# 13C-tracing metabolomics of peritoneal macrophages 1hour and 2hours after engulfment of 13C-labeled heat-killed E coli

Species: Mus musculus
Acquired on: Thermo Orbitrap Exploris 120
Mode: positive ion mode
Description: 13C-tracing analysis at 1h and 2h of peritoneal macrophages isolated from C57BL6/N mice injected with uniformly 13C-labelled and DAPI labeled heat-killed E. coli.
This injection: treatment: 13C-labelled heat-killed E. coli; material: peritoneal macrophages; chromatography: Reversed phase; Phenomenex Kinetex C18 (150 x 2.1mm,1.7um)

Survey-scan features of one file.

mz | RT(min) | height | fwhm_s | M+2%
403.867 | 0.98 | 9.0e4 | 1 | -
384.859 | 0.98 | 6.7e4 | 2 | -
261.145 | 0.98 | 3.3e5 | 6 | -
176.013 | 0.98 | 7.2e4 | 26 | -
221.095 | 0.98 | 1.9e5 | 9 | -
90.008 | 0.98 | 7.1e4 | 4 | -
251.106 | 0.98 | 6.2e4 | 5 | -
203.139 | 0.99 | 5.6e5 | 8 | -
151.097 | 0.99 | 1.3e5 | 9 | -
262.165 | 0.99 | 9.5e4 | 7 | -
110.522 | 0.99 | 6.0e4 | 6 | -
81.521 | 0.99 | 7.7e5 | 8 | -
158.586 | 0.99 | 1.1e5 | 3 | -
219.142 | 0.99 | 9.7e4 | 6 | -
215.139 | 1.00 | 1.2e5 | 8 | -
181.996 | 1.00 | 7.4e4 | 47 | -
189.123 | 1.00 | 1.0e6 | 8 | -
90.009 | 1.00 | 6.5e4 | 1 | -
218.139 | 1.01 | 7.9e5 | 6 | -
173.078 | 1.02 | 3.0e5 | 8 | -
303.145 | 1.02 | 1.4e5 | 5 | -
110.522 | 1.02 | 5.9e4 | 2 | -
280.129 | 1.02 | 2.6e5 | 6 | -
175.613 | 1.02 | 8.3e4 | 4 | -
102.034 | 1.03 | 6.2e5 | 4 | -
94.045 | 1.03 | 2.7e5 | 57 | -
296.124 | 1.03 | 7.2e4 | 7 | -
294.181 | 1.03 | 6.1e4 | 9 | -
269.113 | 1.03 | 4.0e5 | 6 | -
90.008 | 1.03 | 7.6e4 | 1 | -
81.521 | 1.03 | 8.4e5 | 1 | -
124.592 | 1.03 | 6.4e4 | 5 | -
404.170 | 1.03 | 5.6e4 | 2 | -
90.008 | 1.05 | 7.8e4 | 2 | -
110.522 | 1.05 | 7.4e4 | 2 | -
90.507 | 1.07 | 2.7e5 | 55 | -
110.020 | 1.08 | 8.3e5 | 7 | -
310.140 | 1.08 | 1.4e5 | 9 | -
271.075 | 1.09 | 9.7e4 | 10 | -
247.111 | 1.09 | 9.5e4 | 9 | -
